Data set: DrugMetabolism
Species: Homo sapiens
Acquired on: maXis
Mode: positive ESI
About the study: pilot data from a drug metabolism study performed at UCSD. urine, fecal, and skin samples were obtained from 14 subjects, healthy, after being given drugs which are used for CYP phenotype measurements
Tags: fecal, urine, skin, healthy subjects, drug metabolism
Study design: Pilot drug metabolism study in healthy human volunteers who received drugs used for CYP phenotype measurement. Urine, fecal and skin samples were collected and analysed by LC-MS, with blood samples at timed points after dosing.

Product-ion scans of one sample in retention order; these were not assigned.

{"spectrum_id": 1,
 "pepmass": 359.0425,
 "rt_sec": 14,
 "mz_array": [96.9233, 112.8986, 132.0029, 160.0345, 184.9841, 199.9908, 200.9968, 203.9668, 204.0222, 241.0154, 253.0424, 255.0303, 269.0481, 270.0505, 287.0533, 301.0401, 315.0522, 359.0428],
 "intensity_array": [0.019, 0.011, 0.027, 0.017, 0.014, 0.082, 0.014, 0.011, 0.049, 0.025, 0.016, 0.063, 0.228, 0.016, 0.019, 0.097, 0.035, 1.000]}

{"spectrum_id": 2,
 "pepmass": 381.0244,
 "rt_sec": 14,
 "mz_array": [80.9493, 82.9473, 131.9965, 134.0238, 153.9867, 164.9376, 173.0315, 191.0378, 198.8620, 199.9923, 203.0541, 226.9880, 255.0320, 270.9390, 274.9146, 309.0446, 343.9281, 381.0233],
 "intensity_array": [0.078, 0.104, 0.038, 0.055, 0.074, 0.074, 0.039, 0.073, 0.068, 0.190, 0.935, 0.044, 0.101, 0.039, 0.056, 0.039, 0.037, 1.000]}

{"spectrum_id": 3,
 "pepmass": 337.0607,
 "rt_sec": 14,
 "mz_array": [90.9789, 138.0498, 158.9660, 160.0324, 172.9834, 175.0461, 178.0074, 189.0589, 203.0511, 203.0789, 204.0248, 216.9253, 221.0853, 234.9796, 235.0717, 247.0613, 279.0563, 337.0617],
 "intensity_array": [0.035, 0.031, 0.042, 0.024, 0.035, 0.045, 0.036, 0.025, 0.036, 0.121, 0.097, 0.019, 0.036, 0.023, 0.033, 0.023, 0.087, 1.000]}

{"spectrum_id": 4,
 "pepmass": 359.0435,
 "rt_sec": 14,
 "mz_array": [96.9215, 112.8974, 132.0021, 138.0539, 160.0337, 199.9897, 204.0245, 226.0066, 255.0326, 257.0485, 269.0488, 270.0557, 287.0613, 301.0371, 302.0351, 313.0341, 315.0525, 359.0428],
 "intensity_array": [0.019, 0.013, 0.015, 0.017, 0.017, 0.041, 0.054, 0.020, 0.041, 0.027, 0.201, 0.048, 0.043, 0.103, 0.024, 0.013, 0.034, 1.000]}

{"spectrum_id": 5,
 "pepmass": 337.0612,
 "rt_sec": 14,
 "mz_array": [80.9500, 96.9256, 132.0042, 146.0211, 160.0350, 172.9831, 178.0059, 203.0527, 203.0759, 204.0262, 208.8952, 217.0557, 219.0257, 221.0920, 233.0507, 247.0608, 279.0553, 337.0614],
 "intensity_array": [0.014, 0.012, 0.053, 0.012, 0.014, 0.014, 0.014, 0.014, 0.059, 0.104, 0.021, 0.016, 0.014, 0.012, 0.016, 0.024, 0.063, 1.000]}

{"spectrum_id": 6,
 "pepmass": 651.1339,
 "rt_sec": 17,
 "mz_array": [203.0558, 269.0500, 315.0793, 316.0826, 317.0820, 337.0658, 357.0168, 359.0425, 360.0456, 403.0099, 472.9887, 651.1337],
 "intensity_array": [0.020, 0.073, 1.000, 0.145, 0.057, 0.042, 0.029, 0.825, 0.114, 0.052, 0.035, 0.343]}

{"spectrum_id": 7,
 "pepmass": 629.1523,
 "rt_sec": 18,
 "mz_array": [279.0561, 315.0803, 337.0608, 338.0662, 629.1517],
 "intensity_array": [0.025, 0.163, 1.000, 0.120, 0.079]}

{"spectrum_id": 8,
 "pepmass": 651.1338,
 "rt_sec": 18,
 "mz_array": [203.0514, 269.0482, 315.0791, 316.0804, 317.0865, 337.0614, 359.0431, 360.0465, 381.0311, 403.0032, 438.9927, 651.1326],
 "intensity_array": [0.039, 0.035, 1.000, 0.059, 0.034, 0.047, 0.605, 0.051, 0.030, 0.036, 0.024, 0.235]}

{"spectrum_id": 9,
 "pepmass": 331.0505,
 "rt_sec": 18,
 "mz_array": [125.9921, 150.9796, 181.0661, 193.0558, 197.0223, 199.0693, 207.0389, 225.0536, 243.0679, 261.0789, 269.0447, 279.0833, 287.0298, 287.0576, 287.1205, 288.0557, 305.0699, 331.0517],
 "intensity_array": [0.040, 0.045, 0.074, 0.042, 0.055, 0.040, 0.075, 0.241, 0.139, 0.082, 0.124, 0.058, 0.051, 0.260, 0.057, 0.052, 0.164, 1.000]}

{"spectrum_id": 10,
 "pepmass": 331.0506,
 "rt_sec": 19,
 "mz_array": [165.0342, 168.9748, 172.0242, 179.0490, 183.0426, 195.0422, 211.0664, 211.0995, 219.0625, 225.0599, 243.0664, 261.0666, 268.9623, 269.0426, 287.0555, 288.0562, 305.0662, 331.0535],
 "intensity_array": [0.048, 0.047, 0.065, 0.043, 0.055, 0.043, 0.045, 0.056, 0.043, 0.102, 0.233, 0.080, 0.046, 0.104, 0.382, 0.073, 0.429, 1.000]}

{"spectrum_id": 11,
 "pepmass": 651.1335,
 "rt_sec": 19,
 "mz_array": [199.9881, 269.0478, 301.0365, 315.0789, 316.0826, 337.0605, 359.0435, 360.0470, 381.0213, 396.9906, 462.9835, 472.9808, 651.1334],
 "intensity_array": [0.022, 0.037, 0.048, 1.000, 0.120, 0.048, 0.701, 0.163, 0.031, 0.027, 0.025, 0.020, 0.306]}

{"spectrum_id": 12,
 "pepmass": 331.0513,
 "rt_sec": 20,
 "mz_array": [150.0585, 150.9778, 162.0511, 169.0360, 199.0771, 203.0517, 215.0219, 225.0522, 243.0654, 259.0094, 261.0779, 269.0464, 287.0561, 287.1215, 288.0600, 305.0666, 306.0702, 331.0526],
 "intensity_array": [0.016, 0.045, 0.057, 0.029, 0.015, 0.037, 0.022, 0.020, 0.053, 0.028, 0.024, 0.030, 0.123, 0.013, 0.017, 0.193, 0.025, 1.000]}

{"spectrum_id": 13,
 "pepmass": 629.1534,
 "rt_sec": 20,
 "mz_array": [258.9723, 315.0831, 316.0849, 317.0518, 331.0472, 337.0610, 338.0623, 339.0652, 353.0253, 375.0099, 389.9837, 427.0254, 537.0312, 611.0150, 629.1510],
 "intensity_array": [0.022, 0.237, 0.059, 0.023, 0.031, 1.000, 0.109, 0.035, 0.025, 0.022, 0.023, 0.021, 0.023, 0.027, 0.053]}

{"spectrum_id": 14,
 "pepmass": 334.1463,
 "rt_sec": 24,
 "mz_array": [132.0037, 134.0223, 136.0807, 138.0546, 143.0785, 166.9600, 175.0479, 203.0559, 204.0248, 204.0676, 224.0245, 226.9512, 227.0523, 245.9918, 279.0562, 290.1077, 293.0674, 307.0042],
 "intensity_array": [0.171, 0.181, 0.167, 0.148, 0.181, 0.157, 0.194, 1.000, 0.352, 0.255, 0.157, 0.148, 0.185, 0.153, 0.144, 0.176, 0.144, 0.194]}

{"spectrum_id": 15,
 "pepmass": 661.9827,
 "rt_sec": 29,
 "mz_array": [80.9497, 219.0409, 267.0540, 303.0136, 305.7563, 315.0781, 331.0425, 368.9961, 375.0149, 376.0183, 420.9581, 504.0510, 547.0587, 608.3782, 622.0217, 634.8981, 659.9063, 659.9847],
 "intensity_array": [0.093, 0.111, 0.096, 0.074, 0.101, 0.211, 0.128, 0.138, 0.106, 0.081, 0.074, 0.074, 0.081, 0.113, 0.256, 0.079, 0.084, 1.000]}

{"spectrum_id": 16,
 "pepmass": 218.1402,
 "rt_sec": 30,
 "mz_array": [84.9651, 85.0308, 136.9244, 150.0186, 171.0639, 189.0887, 190.0835, 200.0422, 206.0381],
 "intensity_array": [0.370, 1.000, 0.370, 0.356, 0.452, 0.753, 0.439, 0.452, 0.397]}

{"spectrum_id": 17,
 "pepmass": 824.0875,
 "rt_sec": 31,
 "mz_array": [200.1290, 203.0532, 263.0252, 315.0942, 472.9232, 478.9858, 518.8642, 602.8828, 644.0112, 644.9991, 648.0109, 655.2631, 711.0253, 727.0579, 727.9482, 730.9308, 761.0271, 769.5154],
 "intensity_array": [0.095, 0.317, 0.081, 0.153, 0.066, 0.066, 0.069, 0.063, 1.000, 0.130, 0.061, 0.058, 0.063, 0.089, 0.063, 0.084, 0.061, 0.130]}

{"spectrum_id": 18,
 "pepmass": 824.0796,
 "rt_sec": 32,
 "mz_array": [203.0524, 205.0401, 445.1747, 454.9413, 521.1436, 554.0223, 644.0148, 645.0369, 646.0217, 667.0793, 696.5251, 699.4172, 710.9659, 735.3148, 747.0436, 766.1844, 770.3887, 783.0876],
 "intensity_array": [0.501, 0.097, 0.078, 0.080, 0.076, 0.076, 1.000, 0.216, 0.149, 0.071, 0.076, 0.138, 0.074, 0.069, 0.071, 0.071, 0.120, 0.126]}

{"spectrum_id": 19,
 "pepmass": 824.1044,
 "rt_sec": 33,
 "mz_array": [175.1174, 200.0740, 203.0244, 203.0506, 294.1495, 458.9672, 527.8336, 554.8575, 622.0396, 623.3425, 642.9524, 643.9298, 644.0137, 645.0191, 662.0211, 696.0996, 713.5377, 770.9692],
 "intensity_array": [0.095, 0.069, 0.074, 0.251, 0.079, 0.074, 0.090, 0.072, 0.107, 0.092, 0.090, 0.084, 1.000, 0.353, 0.092, 0.087, 0.082, 0.092]}

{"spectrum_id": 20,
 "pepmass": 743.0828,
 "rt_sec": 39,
 "mz_array": [122.0579, 135.0049, 161.0054, 203.0925, 210.0514, 345.2078, 381.0374, 395.1055, 396.9925, 397.0971, 423.9910, 516.9417, 527.0418, 561.7345, 578.1265, 589.5031, 644.0085, 645.0089],
 "intensity_array": [0.130, 0.074, 0.079, 0.119, 0.113, 0.057, 0.053, 0.085, 0.104, 0.064, 0.055, 0.074, 0.085, 0.060, 0.055, 0.077, 1.000, 0.247]}

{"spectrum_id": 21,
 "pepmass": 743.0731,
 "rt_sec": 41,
 "mz_array": [129.0533, 210.0516, 305.7979, 438.9976, 464.7992, 484.9108, 492.5637, 592.0665, 615.3806, 618.0837, 630.6772, 644.0048, 645.0324, 647.9153, 661.9939, 722.2094, 724.0126, 729.1221],
 "intensity_array": [0.078, 0.130, 0.052, 0.067, 0.151, 0.064, 0.075, 0.070, 0.052, 0.096, 0.090, 1.000, 0.061, 0.067, 0.067, 0.070, 0.081, 0.087]}

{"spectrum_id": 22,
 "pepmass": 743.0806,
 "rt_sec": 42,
 "mz_array": [122.0525, 125.0734, 188.0682, 210.0535, 465.0795, 547.1182, 561.9529, 568.0334, 574.0948, 600.4760, 608.1021, 615.5010, 639.9201, 641.0225, 644.0156, 645.0149, 646.0107, 741.3787],
 "intensity_array": [0.060, 0.054, 0.047, 0.228, 0.054, 0.047, 0.047, 0.059, 0.052, 0.047, 0.050, 0.049, 0.055, 0.057, 1.000, 0.074, 0.111, 0.047]}

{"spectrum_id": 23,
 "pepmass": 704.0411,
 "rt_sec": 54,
 "mz_array": [83.0204, 329.0153, 398.9387, 402.9995, 408.7890, 430.8737, 469.9217, 497.9726, 548.8326, 578.7241, 582.0102, 632.8534, 643.8336, 644.0099, 644.5905, 645.0122, 647.9037, 701.9862],
 "intensity_array": [0.034, 0.028, 0.034, 0.032, 0.041, 0.031, 0.035, 0.027, 0.028, 0.032, 0.050, 0.026, 0.036, 1.000, 0.027, 0.249, 0.036, 0.036]}

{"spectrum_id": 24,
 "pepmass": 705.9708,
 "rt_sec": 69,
 "mz_array": [86.0980, 135.0030, 388.7949, 432.9901, 448.9959, 470.1864, 480.7118, 523.8623, 576.7944, 590.8159, 598.4713, 643.9319, 644.0118, 644.3654, 645.0086, 646.0121],
 "intensity_array": [0.042, 0.041, 0.023, 0.046, 0.034, 0.032, 0.024, 0.028, 0.044, 0.030, 0.042, 0.105, 1.000, 0.030, 0.333, 0.080]}

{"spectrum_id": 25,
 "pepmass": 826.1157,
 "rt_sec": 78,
 "mz_array": [175.0387, 188.0749, 189.0748, 203.0588, 205.0994, 443.0402, 575.1125, 608.7757, 622.0311, 623.0384, 644.0154, 645.0221, 680.8563, 700.8665, 721.0370, 747.0255, 760.9315, 776.8450],
 "intensity_array": [0.103, 0.288, 0.082, 0.224, 0.303, 0.112, 0.109, 0.097, 1.000, 0.082, 0.167, 0.164, 0.082, 0.079, 0.076, 0.100, 0.118, 0.079]}

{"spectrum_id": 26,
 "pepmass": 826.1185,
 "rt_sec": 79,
 "mz_array": [143.0719, 188.0729, 205.0995, 268.2784, 331.9436, 373.2671, 393.9702, 498.9731, 540.0193, 558.0212, 574.8167, 622.0247, 623.0309, 642.9592, 644.0141, 644.9984, 735.3509, 738.9725],
 "intensity_array": [0.046, 0.128, 0.252, 0.046, 0.050, 0.054, 0.046, 0.050, 0.084, 0.057, 0.047, 1.000, 0.162, 0.055, 0.211, 0.066, 0.057, 0.044]}

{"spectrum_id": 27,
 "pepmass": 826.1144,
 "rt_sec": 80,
 "mz_array": [175.0356, 188.0717, 189.0723, 203.0543, 205.0964, 206.0981, 249.0711, 478.0053, 540.0055, 621.7216, 621.7938, 622.0295, 623.0225, 624.0271, 644.0013, 675.5770, 705.9942, 749.9495],
 "intensity_array": [0.061, 0.312, 0.058, 0.101, 0.170, 0.099, 0.051, 0.033, 0.050, 0.041, 0.040, 1.000, 0.123, 0.065, 0.147, 0.041, 0.037, 0.044]}

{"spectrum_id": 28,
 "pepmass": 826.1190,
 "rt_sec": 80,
 "mz_array": [170.0579, 173.9635, 188.0710, 189.0751, 203.0487, 205.0983, 206.1039, 245.9372, 249.0621, 370.9839, 527.9426, 596.4772, 622.0277, 623.0336, 644.0052, 644.0826, 727.8955, 761.1445],
 "intensity_array": [0.065, 0.026, 0.254, 0.032, 0.037, 0.229, 0.062, 0.045, 0.062, 0.027, 0.029, 0.033, 1.000, 0.176, 0.094, 0.027, 0.027, 0.031]}

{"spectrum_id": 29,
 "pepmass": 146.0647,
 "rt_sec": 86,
 "mz_array": [102.9691, 118.0673],
 "intensity_array": [0.168, 1.000]}

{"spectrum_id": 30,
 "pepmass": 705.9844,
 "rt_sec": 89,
 "mz_array": [84.0826, 248.9179, 249.0515, 381.0727, 388.9970, 449.9645, 469.1214, 511.0650, 524.9509, 552.9459, 577.5088, 642.1460, 642.9246, 644.0128, 644.1610, 644.4436, 645.0137, 647.0006],
 "intensity_array": [0.096, 0.046, 0.025, 0.025, 0.026, 0.034, 0.025, 0.030, 0.033, 0.030, 0.030, 0.028, 0.027, 1.000, 0.029, 0.036, 0.104, 0.034]}

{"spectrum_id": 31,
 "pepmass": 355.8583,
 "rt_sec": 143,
 "mz_array": [120.0822, 147.1167, 175.1179, 181.0156, 214.8657, 218.1371, 244.1503, 245.1487, 249.0890, 258.1451, 262.1516, 269.0565, 272.9897, 285.1367, 314.1673, 327.1801, 333.1233, 355.8537],
 "intensity_array": [0.240, 0.082, 0.224, 0.117, 0.098, 0.082, 0.208, 0.104, 0.120, 0.079, 0.082, 0.088, 0.120, 0.148, 0.136, 0.101, 0.123, 1.000]}

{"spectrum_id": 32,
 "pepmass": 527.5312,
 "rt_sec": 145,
 "mz_array": [177.9943, 186.1226, 276.9700, 297.0862, 313.8398, 314.1754, 326.1383, 330.1270, 378.1875, 402.2181, 403.2256, 425.9958, 434.8970, 463.9843, 470.2486, 502.2881, 518.2930, 520.7540],
 "intensity_array": [0.352, 0.375, 0.420, 0.352, 0.602, 0.352, 0.466, 0.455, 0.693, 1.000, 0.398, 0.477, 0.364, 0.432, 0.420, 0.364, 0.443, 0.591]}

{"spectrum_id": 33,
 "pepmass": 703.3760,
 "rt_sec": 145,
 "mz_array": [173.0917, 195.0341, 250.9610, 381.0264, 390.8865, 437.2518, 464.2792, 499.8786, 544.2632, 554.8497, 566.8913, 602.0349, 634.9945, 644.0118, 645.0060, 646.0169, 677.6766, 700.8278],
 "intensity_array": [0.068, 0.061, 0.051, 0.055, 0.047, 0.053, 0.048, 0.047, 0.063, 0.067, 0.053, 0.092, 0.056, 1.000, 0.105, 0.095, 0.067, 0.049]}

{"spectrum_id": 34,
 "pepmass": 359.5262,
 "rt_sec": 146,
 "mz_array": [86.0622, 115.0854, 120.0814, 121.0844, 157.1106, 175.1207, 184.1093, 190.0929, 210.1240, 217.1327, 245.1258, 254.1651, 272.1523, 305.1629, 322.1877, 323.1947, 329.6697, 353.8589],
 "intensity_array": [0.209, 0.057, 1.000, 0.164, 0.119, 0.272, 0.058, 0.105, 0.595, 0.068, 0.082, 0.180, 0.136, 0.071, 0.328, 0.073, 0.214, 0.172]}

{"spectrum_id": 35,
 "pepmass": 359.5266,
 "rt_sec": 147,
 "mz_array": [86.0623, 112.0880, 120.0813, 157.1099, 158.1020, 170.1065, 175.1185, 194.1278, 209.1415, 210.1243, 254.1612, 305.1522, 307.1623, 322.1882, 323.1877, 329.6732, 330.1733, 353.8598],
 "intensity_array": [0.173, 0.102, 1.000, 0.103, 0.075, 0.106, 0.385, 0.072, 0.097, 0.428, 0.302, 0.086, 0.098, 0.344, 0.160, 0.116, 0.080, 0.183]}

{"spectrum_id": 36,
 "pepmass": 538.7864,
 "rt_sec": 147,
 "mz_array": [175.1161, 237.1148, 256.1013, 274.1005, 275.1326, 343.0833, 355.1821, 360.6725, 378.6906, 446.2334, 450.7898, 509.2725, 530.8321, 531.2750, 531.7911, 535.9509, 536.1223, 538.7898],
 "intensity_array": [0.083, 0.071, 0.094, 0.062, 0.062, 0.073, 0.075, 0.075, 0.089, 0.106, 0.067, 0.102, 0.064, 0.106, 0.085, 0.092, 0.173, 1.000]}

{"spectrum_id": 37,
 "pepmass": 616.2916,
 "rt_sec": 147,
 "mz_array": [140.0630, 187.0716, 313.1164, 351.9572, 352.9424, 442.7349, 478.2522, 525.6031, 533.6525, 534.7915, 540.0024, 554.6220, 586.6165, 586.9355, 608.3261, 610.2921, 610.6212, 616.2930],
 "intensity_array": [0.284, 0.503, 0.310, 0.381, 0.342, 0.297, 0.581, 0.355, 0.290, 0.406, 0.658, 0.419, 0.284, 0.471, 0.264, 0.406, 0.516, 1.000]}

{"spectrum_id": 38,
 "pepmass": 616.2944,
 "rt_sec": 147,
 "mz_array": [207.9776, 227.0711, 228.0971, 229.9238, 274.1098, 274.9357, 289.9422, 292.9284, 314.1136, 331.9468, 378.2215, 442.7603, 540.0013, 576.2222, 608.3387, 610.2847, 610.9681, 616.2963],
 "intensity_array": [0.154, 0.188, 0.192, 0.158, 0.444, 0.209, 0.470, 0.359, 0.312, 0.303, 0.248, 0.197, 0.739, 0.158, 0.256, 0.162, 0.179, 1.000]}

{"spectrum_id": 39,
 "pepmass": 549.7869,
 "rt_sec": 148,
 "mz_array": [110.0711, 138.0662, 158.0916, 159.0925, 160.0947, 165.0757, 169.0783, 172.0769, 175.1203, 296.1525, 306.1232, 324.1444, 340.1314, 357.1402, 364.1698, 445.8024, 488.3214, 549.7892],
 "intensity_array": [0.286, 0.087, 0.045, 0.068, 0.069, 0.060, 0.057, 0.039, 0.051, 0.300, 0.066, 0.103, 0.059, 0.080, 0.055, 0.055, 0.054, 1.000]}

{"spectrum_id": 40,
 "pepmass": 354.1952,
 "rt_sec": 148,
 "mz_array": [112.0883, 120.0822, 121.0840, 157.1049, 158.0970, 175.1202, 185.0955, 190.0975, 194.1313, 195.1147, 210.1245, 217.1336, 254.1615, 255.1690, 305.1599, 321.6714, 322.1851, 348.1904],
 "intensity_array": [0.066, 1.000, 0.073, 0.073, 0.071, 0.250, 0.062, 0.123, 0.071, 0.120, 0.327, 0.124, 0.313, 0.060, 0.075, 0.147, 0.303, 0.212]}

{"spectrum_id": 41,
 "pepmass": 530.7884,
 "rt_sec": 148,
 "mz_array": [126.0579, 140.0844, 175.1203, 305.1616, 323.1092, 361.1919, 371.2030, 402.2118, 419.2496, 469.9388, 501.2529, 516.2817, 521.7813, 522.2764, 522.7815, 523.2728, 527.3298, 530.7877],
 "intensity_array": [0.018, 0.017, 0.070, 0.028, 0.016, 0.024, 0.015, 0.036, 0.022, 0.016, 0.015, 0.016, 0.016, 0.042, 0.028, 0.022, 0.016, 1.000]}

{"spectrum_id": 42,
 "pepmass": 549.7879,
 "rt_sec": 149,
 "mz_array": [110.0708, 158.0907, 159.0928, 169.0821, 175.1211, 200.0063, 246.0937, 271.1824, 279.1324, 296.1444, 296.2037, 306.1413, 324.1389, 347.1609, 372.1785, 401.2797, 497.2917, 549.7892],
 "intensity_array": [0.115, 0.024, 0.049, 0.024, 0.067, 0.024, 0.025, 0.059, 0.036, 0.078, 0.024, 0.045, 0.124, 0.038, 0.032, 0.034, 0.025, 1.000]}

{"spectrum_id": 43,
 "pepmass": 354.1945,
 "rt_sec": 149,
 "mz_array": [120.0821, 121.0856, 157.1064, 162.1147, 167.1187, 175.1185, 190.0991, 193.1444, 195.1141, 210.1239, 217.1342, 237.1369, 254.1607, 264.1614, 305.1658, 322.1866, 323.1905, 348.1926],
 "intensity_array": [1.000, 0.110, 0.075, 0.067, 0.098, 0.269, 0.123, 0.077, 0.120, 0.260, 0.153, 0.133, 0.240, 0.074, 0.099, 0.313, 0.084, 0.205]}

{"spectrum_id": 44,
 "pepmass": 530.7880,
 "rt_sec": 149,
 "mz_array": [112.0908, 121.0891, 157.1087, 175.1182, 202.8667, 209.1415, 237.1349, 288.1421, 312.6715, 404.2098, 483.2618, 488.2371, 492.2819, 501.7722, 522.2743, 522.7756, 524.2628, 530.7891],
 "intensity_array": [0.026, 0.025, 0.045, 0.077, 0.023, 0.029, 0.024, 0.021, 0.031, 0.030, 0.021, 0.023, 0.022, 0.046, 0.047, 0.071, 0.026, 1.000]}

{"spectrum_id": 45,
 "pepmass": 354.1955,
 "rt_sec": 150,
 "mz_array": [120.0815, 121.0851, 157.1073, 175.1193, 190.1018, 195.1141, 210.1263, 217.1329, 237.1361, 252.1435, 254.1603, 255.1641, 264.1691, 305.1578, 312.6684, 322.1854, 348.1873, 348.8539],
 "intensity_array": [1.000, 0.105, 0.120, 0.307, 0.071, 0.232, 0.211, 0.088, 0.195, 0.067, 0.221, 0.094, 0.077, 0.069, 0.067, 0.385, 0.103, 0.084]}

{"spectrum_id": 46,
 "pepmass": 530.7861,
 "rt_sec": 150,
 "mz_array": [116.0729, 157.1082, 175.1185, 209.1426, 241.0149, 257.0909, 274.1237, 286.1504, 363.2141, 408.2311, 428.0720, 462.2989, 491.2312, 501.2514, 510.2768, 521.7695, 522.2780, 530.7845],
 "intensity_array": [0.028, 0.049, 0.076, 0.030, 0.024, 0.025, 0.026, 0.026, 0.025, 0.039, 0.028, 0.028, 0.024, 0.036, 0.024, 0.030, 0.026, 1.000]}

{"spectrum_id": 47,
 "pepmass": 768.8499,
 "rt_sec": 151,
 "mz_array": [175.1217, 187.0724, 274.1065, 331.1183, 388.2289, 445.2530, 574.2897, 575.3013, 645.3314, 646.3383, 647.3433, 675.8174, 676.3116, 758.4093, 759.4351, 759.8430, 760.3448, 768.8494],
 "intensity_array": [0.041, 0.140, 0.053, 0.037, 0.049, 0.101, 0.132, 0.039, 0.200, 0.083, 0.044, 0.068, 0.050, 0.146, 0.042, 0.046, 0.041, 1.000]}

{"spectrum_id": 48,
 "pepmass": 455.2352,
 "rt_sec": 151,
 "mz_array": [86.0975, 110.0721, 130.1006, 209.1614, 226.1602, 257.1475, 262.9312, 277.0746, 277.1288, 285.1357, 331.1978, 408.2457, 411.7289, 414.1989, 428.8573, 432.2021, 446.2278, 455.2324],
 "intensity_array": [0.088, 0.157, 0.093, 0.095, 0.102, 0.167, 0.095, 0.095, 0.171, 0.294, 0.250, 0.081, 0.090, 0.243, 0.097, 0.299, 0.116, 1.000]}

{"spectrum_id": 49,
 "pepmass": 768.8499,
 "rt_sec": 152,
 "mz_array": [145.0641, 175.1150, 187.0698, 203.0698, 274.0990, 284.0887, 313.1131, 331.1315, 331.2080, 445.2449, 574.2883, 575.2930, 622.2923, 645.3379, 646.3336, 675.8240, 758.4116, 768.8483],
 "intensity_array": [0.026, 0.046, 0.028, 0.027, 0.053, 0.038, 0.035, 0.042, 0.033, 0.082, 0.030, 0.045, 0.026, 0.139, 0.045, 0.038, 0.093, 1.000]}

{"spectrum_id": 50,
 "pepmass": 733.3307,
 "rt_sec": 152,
 "mz_array": [136.0743, 165.0528, 182.0807, 183.0857, 202.0843, 239.1012, 359.1194, 389.1320, 445.2537, 497.1929, 574.3019, 645.3268, 650.3014, 674.1628, 724.3088, 725.6223, 726.3976, 733.3303],
 "intensity_array": [0.164, 0.168, 0.215, 0.077, 0.127, 0.229, 0.076, 0.114, 0.213, 0.082, 0.135, 0.238, 0.080, 0.089, 0.128, 0.080, 0.080, 1.000]}

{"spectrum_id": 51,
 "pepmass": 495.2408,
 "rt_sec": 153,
 "mz_array": [110.0714, 158.9616, 252.0750, 265.0201, 285.0911, 301.0380, 315.0144, 318.0778, 348.8675, 352.9947, 380.9350, 416.8495, 426.8594, 437.2416, 450.2063, 453.2051, 475.8925, 495.2396],
 "intensity_array": [0.076, 0.076, 0.094, 0.064, 0.064, 0.078, 0.060, 0.060, 0.064, 0.071, 0.092, 0.064, 0.062, 0.087, 0.064, 0.069, 0.089, 1.000]}

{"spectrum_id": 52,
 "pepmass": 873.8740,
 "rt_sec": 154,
 "mz_array": [185.0657, 197.1026, 253.1553, 265.1305, 366.1456, 413.2389, 527.2733, 528.2920, 626.2805, 649.9734, 674.3308, 675.3412, 740.3165, 806.1306, 857.7861, 865.3660, 866.3727, 873.8763],
 "intensity_array": [0.079, 0.063, 0.074, 0.064, 0.064, 0.071, 0.106, 0.060, 0.134, 0.061, 0.069, 0.093, 0.090, 0.071, 0.079, 0.084, 0.063, 1.000]}

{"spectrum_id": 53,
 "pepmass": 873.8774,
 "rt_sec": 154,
 "mz_array": [156.0786, 172.9900, 201.1274, 338.1465, 354.1782, 369.2063, 413.2403, 497.2000, 513.7518, 527.2649, 674.3615, 738.9465, 769.5513, 792.7628, 852.0756, 865.8607, 869.7496, 873.8765],
 "intensity_array": [0.057, 0.044, 0.046, 0.056, 0.058, 0.057, 0.063, 0.046, 0.046, 0.048, 0.065, 0.050, 0.051, 0.049, 0.044, 0.131, 0.049, 1.000]}

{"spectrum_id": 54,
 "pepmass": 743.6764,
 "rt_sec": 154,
 "mz_array": [136.0878, 212.0679, 382.1753, 421.9910, 422.1960, 497.1996, 497.9862, 498.1929, 504.7717, 628.7960, 640.7556, 663.9544, 679.1818, 680.3579, 686.8100, 732.5959, 737.6670, 743.6722],
 "intensity_array": [0.167, 0.164, 0.149, 0.134, 0.143, 0.421, 0.134, 0.284, 0.143, 0.137, 0.134, 0.161, 0.146, 0.319, 0.164, 0.134, 0.200, 1.000]}

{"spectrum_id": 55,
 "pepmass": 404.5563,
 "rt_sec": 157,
 "mz_array": [86.0966, 110.0753, 130.1005, 166.0611, 173.1279, 251.1476, 252.1542, 271.1754, 288.2011, 306.1157, 324.1414, 326.6594, 331.1675, 339.6782, 353.6710, 354.1681, 398.8880, 401.2933],
 "intensity_array": [1.000, 0.280, 0.321, 0.307, 0.619, 0.587, 0.468, 0.358, 0.917, 0.307, 0.307, 0.339, 0.381, 0.642, 0.587, 0.321, 0.312, 0.610]}

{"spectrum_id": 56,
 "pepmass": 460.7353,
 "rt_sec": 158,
 "mz_array": [120.0802, 185.0930, 254.1632, 263.0842, 263.1395, 264.1432, 320.6736, 329.6744, 330.1700, 330.6805, 350.1665, 351.1754, 369.1890, 378.1953, 378.6970, 451.7324, 452.2291, 460.7321],
 "intensity_array": [0.090, 0.044, 0.041, 0.048, 1.000, 0.278, 0.068, 0.082, 0.072, 0.049, 0.118, 0.101, 0.075, 0.226, 0.094, 0.094, 0.074, 0.212]}

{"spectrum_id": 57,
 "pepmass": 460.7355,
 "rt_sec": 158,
 "mz_array": [120.0862, 171.0782, 189.0966, 254.1612, 263.1390, 264.1415, 302.1280, 350.1731, 351.1751, 355.1909, 369.1888, 369.6870, 378.1961, 379.1855, 424.2360, 451.7256, 452.2273, 460.7403],
 "intensity_array": [0.062, 0.033, 0.056, 0.076, 1.000, 0.176, 0.034, 0.072, 0.045, 0.041, 0.075, 0.051, 0.132, 0.044, 0.037, 0.050, 0.048, 0.191]}

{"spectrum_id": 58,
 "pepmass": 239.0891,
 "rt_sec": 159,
 "mz_array": [120.0784, 161.1318, 163.0064, 216.9959, 239.0885],
 "intensity_array": [0.034, 0.028, 0.039, 0.022, 1.000]}

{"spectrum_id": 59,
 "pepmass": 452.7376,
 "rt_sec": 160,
 "mz_array": [120.0826, 166.0858, 185.0945, 237.1345, 254.1618, 263.1404, 264.1417, 313.1685, 321.6696, 322.1760, 350.1728, 361.1907, 370.1976, 370.6992, 371.2051, 408.2367, 443.7382, 452.7389],
 "intensity_array": [0.047, 0.037, 0.043, 0.056, 0.036, 1.000, 0.143, 0.034, 0.065, 0.041, 0.102, 0.113, 0.095, 0.049, 0.040, 0.049, 0.060, 0.206]}

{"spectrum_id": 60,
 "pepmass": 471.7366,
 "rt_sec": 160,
 "mz_array": [86.0984, 132.1033, 140.0766, 169.0780, 195.0871, 201.1237, 245.1866, 251.1260, 306.1172, 309.1322, 324.1482, 397.1819, 397.6914, 435.1719, 456.7032, 457.2083, 458.7078, 460.2348],
 "intensity_array": [1.000, 0.579, 0.116, 0.111, 0.099, 0.086, 0.103, 0.111, 0.222, 0.070, 0.169, 0.088, 0.095, 0.072, 0.163, 0.116, 0.078, 0.088]}
